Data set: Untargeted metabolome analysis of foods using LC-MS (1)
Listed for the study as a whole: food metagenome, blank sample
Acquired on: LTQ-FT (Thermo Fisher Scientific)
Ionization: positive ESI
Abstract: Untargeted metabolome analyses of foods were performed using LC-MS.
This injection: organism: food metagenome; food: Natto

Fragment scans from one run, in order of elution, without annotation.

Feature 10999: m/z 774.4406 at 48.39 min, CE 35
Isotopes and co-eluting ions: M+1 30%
353.039 [712] | 377.235 [802] | 481.220 [745] | 487.381 [594] | 489.462 [580] | 498.231 [634]
499.377 [690] | 581.397 [1003] | 588.291 [2942] | 589.426 [1741] | 598.234 [1576] | 601.720 [839]
625.391 [3062] | 626.388 [10000] | 643.335 [753] | 644.236 [950] | 657.362 [729] | 660.287 [2139]
662.060 [1749] | 664.039 [936] | 669.423 [615] | 709.284 [851] | 718.448 [927] | 738.367 [1580]
739.540 [1044] | 742.361 [2625] | 757.347 [1743] | 758.533 [1016]

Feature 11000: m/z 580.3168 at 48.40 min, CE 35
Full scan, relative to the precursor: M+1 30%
205.014 [860] | 227.148 [1102] | 309.234 [828] | 329.211 [1418] | 346.125 [561] | 354.132 [10000]
374.159 [2347] | 403.263 [975] | 431.245 [3699] | 486.210 [421] | 561.736 [928] | 562.364 [1886]

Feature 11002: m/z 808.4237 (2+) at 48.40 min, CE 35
493.336 [1812] | 498.621 [1730] | 518.587 [1913] | 531.332 [2128] | 538.636 [3677] | 561.393 [2104]
575.650 [2712] | 582.246 [1566] | 610.454 [2008] | 664.769 [2500] | 677.351 [3000] | 678.599 [2996]
708.421 [1844] | 735.851 [2588] | 749.127 [7651] | 785.712 [2693] | 791.464 [10000] | 792.564 [1919]
796.747 [1772] | 871.138 [3628] | 919.159 [2163] | 957.164 [3589] | 987.857 [1545] | 1009.221 [1819]
1085.628 [1938] | 1145.869 [1920] | 1184.581 [1573] | 1343.076 [1492]

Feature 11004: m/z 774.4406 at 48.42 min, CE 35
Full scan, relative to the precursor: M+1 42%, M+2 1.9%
475.306 [1865] | 570.183 [616] | 588.185 [10000] | 597.403 [445] | 625.174 [2717] | 756.280 [548]

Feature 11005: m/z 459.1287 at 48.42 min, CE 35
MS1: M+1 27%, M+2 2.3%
255.059 [10000]

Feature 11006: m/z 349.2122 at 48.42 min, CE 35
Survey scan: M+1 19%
190.071 [10000] | 303.184 [862] | 331.202 [682]

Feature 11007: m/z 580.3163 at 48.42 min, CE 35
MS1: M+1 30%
205.021 [554] | 227.131 [812] | 309.267 [406] | 318.244 [439] | 329.307 [1204] | 346.207 [475]
354.137 [10000] | 374.229 [2462] | 403.333 [1034] | 431.245 [3315] | 449.251 [626] | 486.443 [428]
534.389 [590] | 562.268 [2964]

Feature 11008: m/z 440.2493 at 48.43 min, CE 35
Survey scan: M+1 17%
162.915 [834] | 222.828 [423] | 225.030 [703] | 241.044 [1040] | 243.209 [690] | 255.027 [551]
258.927 [4675] | 273.101 [544] | 276.833 [1759] | 294.901 [10000] | 422.860 [462]

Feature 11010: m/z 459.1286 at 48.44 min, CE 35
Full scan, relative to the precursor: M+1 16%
255.076 [10000]

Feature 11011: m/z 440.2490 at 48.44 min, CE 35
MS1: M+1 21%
144.976 [555] | 225.168 [635] | 240.968 [1046] | 243.113 [607] | 258.877 [3694] | 272.960 [1127]
276.885 [1206] | 294.924 [10000]

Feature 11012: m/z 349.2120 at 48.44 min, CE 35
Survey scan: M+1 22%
190.061 [10000] | 303.152 [806] | 331.218 [403]

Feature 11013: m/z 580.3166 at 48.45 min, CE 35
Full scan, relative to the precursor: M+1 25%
205.112 [495] | 227.032 [1047] | 309.112 [444] | 329.130 [1238] | 354.202 [10000] | 374.137 [2312]
403.246 [984] | 431.165 [3311] | 449.273 [438] | 486.313 [408] | 534.278 [638] | 562.193 [2438]

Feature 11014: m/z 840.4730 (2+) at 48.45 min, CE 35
570.332 [425] | 596.416 [439] | 604.461 [453] | 612.415 [688] | 623.390 [2600] | 624.450 [465]
661.971 [2307] | 668.951 [1138] | 695.854 [499] | 709.333 [1212] | 716.594 [491] | 718.350 [10000]
719.165 [581] | 725.576 [894] | 727.463 [757] | 760.833 [489] | 765.957 [1985] | 774.977 [6851]
822.286 [760] | 1110.676 [877] | 1206.819 [432] | 1223.816 [955] | 1336.146 [440] | 1336.812 [2927]
1435.681 [1516]

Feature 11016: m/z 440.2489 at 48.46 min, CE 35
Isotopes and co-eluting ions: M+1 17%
144.888 [482] | 162.969 [1233] | 217.035 [750] | 224.983 [484] | 240.936 [1044] | 243.083 [1519]
255.002 [435] | 258.897 [5127] | 272.971 [680] | 276.964 [1980] | 294.364 [1477] | 295.070 [10000]
405.019 [446]

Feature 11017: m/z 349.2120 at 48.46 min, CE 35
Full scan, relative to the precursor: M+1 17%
190.064 [10000] | 303.153 [657] | 331.302 [587]

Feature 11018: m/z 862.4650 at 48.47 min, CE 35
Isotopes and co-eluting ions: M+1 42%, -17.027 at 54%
470.309 [1976] | 510.099 [2510] | 511.293 [1891] | 580.363 [2380] | 600.436 [1666] | 602.374 [1827]
609.281 [2107] | 610.348 [5708] | 673.509 [1898] | 696.526 [3789] | 715.488 [4167] | 729.407 [2343]
730.323 [1698] | 731.394 [5430] | 744.256 [2134] | 747.458 [2839] | 770.606 [2202] | 772.470 [4077]
773.352 [2095] | 780.994 [3494] | 806.995 [2225] | 818.388 [5264] | 822.962 [1945] | 834.072 [1830]
839.572 [3369] | 840.212 [1669] | 843.372 [5171] | 844.447 [10000]

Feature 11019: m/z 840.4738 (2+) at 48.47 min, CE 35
337.345 [1637] | 401.206 [1467] | 425.295 [1921] | 513.864 [3054] | 606.080 [1735] | 623.377 [6860]
627.492 [4229] | 655.029 [3044] | 662.043 [1726] | 664.291 [2037] | 704.508 [2788] | 705.297 [1852]
708.862 [5298] | 718.387 [1965] | 725.538 [4800] | 735.106 [1698] | 746.405 [1835] | 765.458 [2186]
774.882 [10000] | 818.518 [1774] | 822.665 [3535] | 823.357 [2406] | 832.473 [3306] | 947.476 [1630]
954.757 [1680] | 1336.677 [4263] | 1435.744 [1729] | 1603.197 [9229]

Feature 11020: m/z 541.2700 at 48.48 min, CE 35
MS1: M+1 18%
235.086 [457] | 263.161 [710] | 313.179 [1248] | 330.139 [2280] | 331.177 [433] | 341.029 [670]
348.296 [4724] | 358.067 [1017] | 359.125 [2047] | 376.227 [10000] | 409.322 [804] | 410.291 [1302]
428.259 [901] | 477.321 [2319] | 495.226 [574] | 505.274 [983] | 523.355 [4546]

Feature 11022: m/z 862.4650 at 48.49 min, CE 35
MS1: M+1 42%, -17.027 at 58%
326.063 [3086] | 422.233 [4429] | 541.442 [3567] | 546.172 [5356] | 587.294 [3125] | 596.426 [3711]
617.635 [4556] | 618.413 [2529] | 650.375 [4482] | 679.471 [2448] | 696.804 [5039] | 711.611 [3997]
715.338 [4573] | 729.493 [2942] | 731.312 [3311] | 736.599 [2598] | 743.666 [2661] | 749.188 [2678]
749.871 [2473] | 760.947 [4902] | 773.388 [2671] | 780.041 [4192] | 797.039 [4187] | 805.118 [3511]
809.355 [10000] | 826.955 [2710] | 844.538 [8589] | 845.744 [4968]

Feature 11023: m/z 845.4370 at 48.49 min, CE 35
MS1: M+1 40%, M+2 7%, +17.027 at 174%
491.439 [1873] | 513.294 [1411] | 528.369 [1879] | 540.349 [2776] | 562.326 [1929] | 581.309 [5278]
599.360 [1373] | 606.552 [2251] | 617.358 [5083] | 629.693 [1360] | 641.291 [2661] | 643.330 [1958]
661.637 [2109] | 663.486 [1680] | 678.509 [1381] | 680.554 [1978] | 696.410 [4885] | 712.316 [3079]
713.339 [3713] | 714.488 [5933] | 730.328 [1520] | 753.517 [3760] | 774.569 [1587] | 805.080 [1660]
809.518 [3420] | 810.499 [2010] | 826.584 [8931] | 827.513 [10000]

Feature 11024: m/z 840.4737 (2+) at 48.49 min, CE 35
659.844 [430] | 661.754 [1121] | 662.411 [988] | 669.059 [1466] | 704.223 [454] | 709.335 [801]
718.583 [10000] | 727.596 [1167] | 760.971 [1057] | 766.303 [512] | 775.070 [8105] | 947.536 [513]
1110.552 [889] | 1223.678 [609] | 1336.741 [1970] | 1337.825 [496] | 1435.727 [1193] | 1436.774 [680]

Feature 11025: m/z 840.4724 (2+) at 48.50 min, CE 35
267.143 [2764] | 366.130 [2281] | 514.539 [1779] | 531.112 [1886] | 544.898 [2212] | 569.531 [2185]
572.416 [2091] | 578.652 [4492] | 595.379 [1727] | 596.663 [2277] | 606.137 [1838] | 610.297 [2571]
623.498 [9404] | 665.610 [2019] | 675.406 [4509] | 700.294 [1775] | 708.387 [3589] | 709.420 [3962]
718.233 [10000] | 774.868 [5786] | 777.061 [3318] | 821.428 [4839] | 823.352 [1986] | 826.614 [3311]
1222.652 [2249] | 1599.522 [2062] | 1651.071 [1896] | 1671.269 [2751]

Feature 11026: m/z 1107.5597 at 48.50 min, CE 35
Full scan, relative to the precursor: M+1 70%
507.402 [2115] | 616.696 [3040] | 659.465 [2396] | 747.096 [2065] | 763.341 [1818] | 845.551 [3015]
847.542 [3638] | 889.482 [2749] | 932.803 [2803] | 958.291 [7886] | 960.658 [2416] | 975.991 [5054]
976.727 [4751] | 988.021 [2666] | 992.923 [1936] | 996.907 [2350] | 1000.404 [2118] | 1032.039 [2118]
1042.323 [4131] | 1058.868 [2583] | 1063.806 [3201] | 1067.460 [4434] | 1071.456 [2028] | 1079.337 [4734]
1081.533 [2695] | 1086.170 [3218] | 1088.733 [3027] | 1089.716 [10000]

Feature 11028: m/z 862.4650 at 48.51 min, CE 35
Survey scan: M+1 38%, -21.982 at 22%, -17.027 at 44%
319.354 [2257] | 392.987 [2264] | 439.714 [3999] | 461.411 [2998] | 510.316 [2502] | 555.618 [2546]
565.807 [2317] | 602.616 [10000] | 610.149 [2128] | 616.196 [4812] | 618.340 [2678] | 632.227 [2734]
660.414 [2544] | 679.528 [6313] | 696.261 [6973] | 713.518 [2363] | 715.515 [4277] | 730.633 [3396]
731.448 [3315] | 742.152 [2537] | 743.352 [2610] | 748.346 [2488] | 772.403 [5503] | 776.082 [2695]
785.830 [2295] | 788.696 [3584] | 796.987 [3403] | 844.638 [2625]

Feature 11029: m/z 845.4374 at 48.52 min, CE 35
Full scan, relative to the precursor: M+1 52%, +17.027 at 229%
491.406 [2554] | 506.326 [1400] | 528.379 [2551] | 540.155 [1500] | 562.397 [1644] | 581.363 [2761]
601.266 [1577] | 607.458 [2654] | 617.450 [5654] | 623.423 [1917] | 625.509 [2069] | 641.408 [2134]
661.358 [1729] | 662.576 [1506] | 678.499 [2452] | 696.327 [2712] | 713.429 [2026] | 714.417 [3311]
730.519 [2279] | 753.477 [3792] | 770.187 [1415] | 779.583 [2032] | 800.718 [1508] | 808.442 [1809]
809.578 [1620] | 810.628 [2041] | 826.426 [2568] | 827.534 [10000]

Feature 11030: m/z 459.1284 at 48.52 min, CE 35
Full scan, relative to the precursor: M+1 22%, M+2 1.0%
255.091 [10000] | 256.107 [1708]

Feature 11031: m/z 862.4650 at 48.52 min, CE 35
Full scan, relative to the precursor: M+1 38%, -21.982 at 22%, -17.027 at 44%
512.329 [2434] | 518.220 [2188] | 522.431 [2415] | 550.246 [2034] | 563.920 [2072] | 585.344 [2559]
603.126 [2136] | 617.386 [1973] | 633.316 [2949] | 682.315 [2649] | 698.454 [2332] | 714.399 [2888]
715.257 [2981] | 717.479 [2430] | 724.474 [3821] | 728.555 [3020] | 731.452 [7183] | 732.495 [9492]
735.608 [2070] | 746.442 [2145] | 748.621 [2622] | 754.822 [2147] | 758.519 [2834] | 769.146 [2450]
774.291 [3076] | 804.889 [1877] | 808.809 [1892] | 845.482 [10000]

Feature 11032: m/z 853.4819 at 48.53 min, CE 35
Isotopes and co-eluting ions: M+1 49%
367.253 [3445] | 381.312 [3604] | 401.255 [4365] | 444.371 [5415] | 466.356 [3650] | 475.178 [3591]
514.413 [4285] | 541.464 [5264] | 565.468 [5371] | 590.106 [4263] | 592.202 [4905] | 593.349 [7349]
622.372 [3599] | 627.389 [5239] | 640.304 [4209] | 641.590 [3479] | 650.762 [5244] | 705.150 [5376]
720.763 [3477] | 734.074 [6768] | 739.244 [3862] | 740.364 [6948] | 746.478 [5332] | 756.371 [3906]
770.973 [3813] | 778.535 [10000] | 818.541 [4082] | 835.694 [5439]

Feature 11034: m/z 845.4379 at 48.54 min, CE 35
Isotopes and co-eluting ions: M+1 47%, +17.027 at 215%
251.267 [1472] | 508.407 [1487] | 540.241 [1685] | 558.122 [1772] | 562.444 [2291] | 581.362 [1893]
583.386 [1980] | 617.126 [5723] | 678.276 [5332] | 680.437 [1884] | 695.621 [1566] | 696.443 [3674]
697.175 [1440] | 713.268 [1981] | 714.495 [8057] | 715.409 [1445] | 725.466 [2061] | 728.501 [2120]
729.906 [1483] | 730.559 [2039] | 753.518 [1970] | 760.370 [1754] | 770.306 [1635] | 778.069 [1652]
791.931 [2397] | 809.582 [4761] | 826.259 [1674] | 827.502 [10000]

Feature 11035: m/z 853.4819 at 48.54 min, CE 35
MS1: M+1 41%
279.050 [2450] | 397.252 [2681] | 455.360 [1602] | 459.394 [2346] | 495.386 [2976] | 509.252 [2286]
522.425 [1748] | 526.455 [1589] | 554.242 [2703] | 626.727 [2993] | 631.495 [4768] | 672.507 [3025]
688.140 [1969] | 706.716 [1901] | 707.696 [4807] | 713.379 [2281] | 722.241 [2639] | 740.671 [1790]
748.515 [3892] | 749.859 [2852] | 756.652 [2288] | 771.159 [7891] | 780.778 [3037] | 809.644 [3108]
834.424 [5229] | 835.430 [8330] | 836.034 [3113] | 840.853 [10000]

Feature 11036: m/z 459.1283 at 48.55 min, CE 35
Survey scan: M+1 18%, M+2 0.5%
255.093 [10000] | 256.085 [2646]

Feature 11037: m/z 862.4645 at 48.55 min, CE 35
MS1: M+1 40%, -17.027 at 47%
362.990 [2930] | 379.058 [2996] | 381.260 [2224] | 397.181 [3999] | 479.493 [4731] | 482.562 [2157]
537.615 [2883] | 551.351 [2710] | 571.143 [8486] | 582.293 [4968] | 591.121 [6831] | 615.429 [3481]
637.259 [5073] | 649.573 [2766] | 662.287 [3320] | 667.224 [4360] | 693.400 [7148] | 699.245 [3923]
700.363 [2375] | 734.672 [6240] | 744.711 [4146] | 772.073 [8164] | 794.966 [4192] | 797.981 [3010]
805.526 [5449] | 807.686 [10000] | 819.454 [7485] | 830.402 [5986]

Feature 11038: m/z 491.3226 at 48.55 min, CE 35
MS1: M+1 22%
227.117 [1840] | 265.120 [10000] | 326.159 [1880] | 329.196 [790] | 360.161 [524] | 374.193 [3235]
473.239 [1615]

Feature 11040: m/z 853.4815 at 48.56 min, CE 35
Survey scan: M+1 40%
423.126 [1927] | 513.228 [2654] | 540.617 [2062] | 575.232 [2466] | 591.098 [2207] | 607.390 [3049]
609.337 [2510] | 650.301 [1992] | 651.467 [1910] | 684.690 [2009] | 703.245 [2042] | 713.901 [2004]
722.499 [10000] | 734.575 [1913] | 736.749 [2725] | 737.482 [3521] | 748.221 [3552] | 755.623 [4421]
761.280 [2520] | 778.688 [3225] | 812.353 [2939] | 813.498 [3843] | 826.616 [2372] | 834.884 [2019]
835.487 [2360] | 836.261 [2156] | 838.396 [4766] | 841.999 [3179]

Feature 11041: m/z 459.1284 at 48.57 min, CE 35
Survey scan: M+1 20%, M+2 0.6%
255.048 [10000] | 256.094 [2101]

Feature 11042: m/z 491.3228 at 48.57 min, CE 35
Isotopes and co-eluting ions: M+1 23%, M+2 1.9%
227.003 [2086] | 265.188 [10000] | 281.195 [451] | 326.066 [2563] | 329.156 [831] | 360.165 [693]
374.085 [4011] | 445.328 [859] | 473.301 [1893]

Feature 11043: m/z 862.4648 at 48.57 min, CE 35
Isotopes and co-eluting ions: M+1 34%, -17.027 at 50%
343.352 [3242] | 359.024 [2634] | 465.926 [2340] | 473.054 [2468] | 512.311 [2344] | 554.507 [3564]
573.326 [3057] | 588.438 [2480] | 603.117 [2404] | 633.365 [2800] | 637.280 [3938] | 645.260 [3672]
661.256 [3271] | 679.471 [5327] | 696.258 [2637] | 730.535 [2871] | 732.371 [6299] | 750.669 [3989]
756.773 [4121] | 774.133 [3599] | 776.545 [2549] | 804.736 [3909] | 817.045 [5522] | 819.472 [3398]
827.518 [2683] | 845.512 [10000] | 846.505 [2427] | 853.871 [4558]

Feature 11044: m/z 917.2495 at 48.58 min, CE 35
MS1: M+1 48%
504.010 [2524] | 505.662 [1925] | 587.797 [2986] | 602.337 [1737] | 604.604 [2766] | 624.433 [3535]
641.373 [10000] | 652.268 [1980] | 653.134 [2290] | 657.666 [2054] | 674.827 [1940] | 695.874 [4912]
705.228 [4919] | 714.702 [2542] | 723.737 [2136] | 729.784 [2069] | 752.635 [2942] | 767.447 [5181]
782.295 [1886] | 785.828 [4177] | 786.601 [4285] | 808.008 [3635] | 816.367 [4985] | 882.521 [1862]
894.622 [2720] | 898.618 [3787] | 900.605 [4539] | 907.474 [2888]

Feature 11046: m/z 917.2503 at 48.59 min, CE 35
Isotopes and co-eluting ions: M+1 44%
261.186 [2871] | 344.052 [2822] | 504.446 [2957] | 508.322 [2954] | 540.472 [5044] | 541.607 [2830]
574.507 [5391] | 627.295 [4534] | 646.485 [4482] | 651.186 [3801] | 668.399 [2355] | 679.233 [6123]
690.308 [2822] | 710.390 [2734] | 714.864 [3086] | 785.069 [5522] | 785.890 [10000] | 797.332 [2957]
804.361 [3875] | 812.892 [8408] | 837.768 [2515] | 854.491 [2566] | 872.471 [7114] | 879.965 [5366]
885.842 [6304] | 898.607 [9019] | 899.601 [5161] | 903.402 [3616]

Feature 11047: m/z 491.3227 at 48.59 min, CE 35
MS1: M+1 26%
227.093 [1957] | 265.186 [10000] | 279.109 [440] | 281.143 [558] | 326.178 [2805] | 329.158 [584]
360.125 [569] | 374.121 [3003] | 473.287 [1942]

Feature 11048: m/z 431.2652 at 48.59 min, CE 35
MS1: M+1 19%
272.279 [574] | 300.094 [10000]

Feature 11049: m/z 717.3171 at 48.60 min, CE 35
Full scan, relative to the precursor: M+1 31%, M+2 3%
344.090 [480] | 417.307 [505] | 438.081 [531] | 439.399 [640] | 440.386 [920] | 455.356 [1216]
487.290 [520] | 490.355 [971] | 491.311 [10000] | 504.338 [443] | 551.347 [437] | 552.402 [1046]
567.512 [998] | 584.520 [1198] | 585.356 [2771] | 586.396 [1073] | 599.462 [459] | 601.268 [514]
611.394 [562] | 673.424 [452] | 680.129 [504] | 698.462 [1525] | 699.322 [2167] | 700.027 [578]

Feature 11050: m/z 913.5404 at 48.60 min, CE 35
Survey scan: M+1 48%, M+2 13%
342.193 [1875] | 440.394 [2690] | 445.444 [3574] | 451.522 [3538] | 460.419 [2415] | 570.351 [4355]
573.554 [1881] | 630.456 [5405] | 643.421 [3877] | 653.025 [5732] | 653.725 [1859] | 667.325 [2295]
760.360 [3110] | 765.421 [2104] | 782.441 [4946] | 794.526 [3887] | 797.499 [1943] | 814.515 [2488]
820.449 [3037] | 821.680 [6084] | 822.814 [4482] | 832.095 [8052] | 848.335 [7915] | 868.739 [2898]
877.745 [7148] | 894.720 [1909] | 895.482 [7222] | 902.066 [10000]

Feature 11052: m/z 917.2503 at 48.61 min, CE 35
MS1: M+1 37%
530.274 [6318] | 553.100 [3430] | 560.422 [2842] | 585.791 [4343] | 593.247 [2175] | 612.442 [4670]
617.417 [4531] | 641.556 [3196] | 645.228 [3511] | 664.600 [6372] | 671.529 [3057] | 678.393 [3167]
699.501 [6968] | 710.799 [2725] | 716.365 [2407] | 740.205 [6841] | 752.283 [8721] | 763.561 [7017]
764.363 [3694] | 767.470 [5762] | 769.470 [8071] | 785.999 [10000] | 819.756 [4019] | 830.517 [2358]
835.027 [4775] | 843.487 [2634] | 898.559 [8574] | 899.452 [7700]

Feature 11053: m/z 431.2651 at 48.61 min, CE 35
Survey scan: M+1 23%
272.266 [826] | 300.103 [10000] | 413.205 [439]

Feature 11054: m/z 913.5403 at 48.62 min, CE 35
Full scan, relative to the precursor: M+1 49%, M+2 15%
435.459 [1732] | 555.542 [1733] | 570.302 [2283] | 629.157 [1674] | 635.459 [1648] | 661.371 [1763]
671.384 [4597] | 716.194 [2539] | 719.221 [1699] | 724.409 [1843] | 732.192 [5229] | 746.158 [1750]
748.514 [2263] | 764.384 [2069] | 767.582 [2489] | 782.491 [5508] | 798.463 [1627] | 799.623 [2328]
806.297 [1692] | 833.264 [2137] | 838.011 [3171] | 846.598 [2783] | 853.271 [1987] | 855.610 [1725]
869.151 [2676] | 895.414 [10000] | 896.498 [2751] | 898.263 [1626]

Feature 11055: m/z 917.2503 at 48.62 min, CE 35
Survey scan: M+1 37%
582.294 [2134] | 627.554 [1705] | 641.432 [10000] | 642.599 [3782] | 701.482 [1771] | 703.589 [1854]
704.970 [2169] | 714.760 [1921] | 715.558 [6172] | 718.004 [2303] | 731.459 [7607] | 732.523 [2542]
752.723 [2136] | 767.960 [2039] | 768.624 [2255] | 771.125 [1742] | 775.371 [1992] | 785.715 [2123]
786.414 [3218] | 787.584 [4314] | 802.388 [3391] | 825.332 [2323] | 835.712 [2234] | 845.528 [3176]
849.959 [2462] | 899.581 [6377] | 900.520 [5498] | 901.484 [2455]

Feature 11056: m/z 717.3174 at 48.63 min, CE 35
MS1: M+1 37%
299.371 [948] | 393.040 [1025] | 415.404 [1004] | 454.193 [1494] | 459.890 [920] | 475.324 [1094]
489.820 [1598] | 491.301 [10000] | 528.312 [909] | 534.173 [1554] | 543.230 [928] | 550.576 [1191]
551.304 [1326] | 552.447 [907] | 564.118 [1199] | 567.142 [899] | 598.841 [901] | 614.344 [782]
626.054 [1106] | 637.009 [1951] | 656.617 [1027] | 659.990 [2964] | 672.657 [2089] | 680.355 [1077]
694.584 [1714] | 698.418 [2937] | 699.451 [3423] | 707.809 [1886]

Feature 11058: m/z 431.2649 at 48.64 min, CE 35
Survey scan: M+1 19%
272.181 [666] | 300.091 [10000] | 413.284 [400]

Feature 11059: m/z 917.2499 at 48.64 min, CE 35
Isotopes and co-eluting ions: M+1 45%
534.904 [3308] | 558.033 [2754] | 580.574 [2028] | 586.577 [2216] | 587.538 [1913] | 617.489 [2302]
641.524 [10000] | 642.508 [7002] | 673.494 [2720] | 685.702 [2297] | 715.096 [1968] | 730.991 [4500]
731.673 [2554] | 732.343 [2434] | 786.472 [4119] | 787.572 [4216] | 813.013 [2046] | 821.563 [2142]
854.366 [2188] | 863.566 [2185] | 874.733 [1875] | 879.786 [1738] | 886.237 [2866] | 889.576 [1965]
895.645 [3394] | 899.769 [4519] | 900.495 [2134] | 903.776 [2288]

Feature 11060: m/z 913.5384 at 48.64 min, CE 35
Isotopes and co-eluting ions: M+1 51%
386.306 [3379] | 511.271 [1644] | 551.052 [1466] | 569.466 [2137] | 578.553 [1913] | 627.451 [2585]
647.316 [1801] | 653.290 [1494] | 701.413 [2585] | 710.348 [3767] | 729.262 [1859] | 729.929 [1591]
749.041 [2632] | 762.724 [3152] | 764.072 [3196] | 768.747 [2205] | 780.214 [4521] | 782.296 [1986]
790.363 [1694] | 798.839 [3379] | 805.994 [2362] | 812.555 [2087] | 813.470 [2136] | 822.314 [6797]
847.967 [4224] | 856.855 [3896] | 862.534 [2957] | 895.541 [10000]
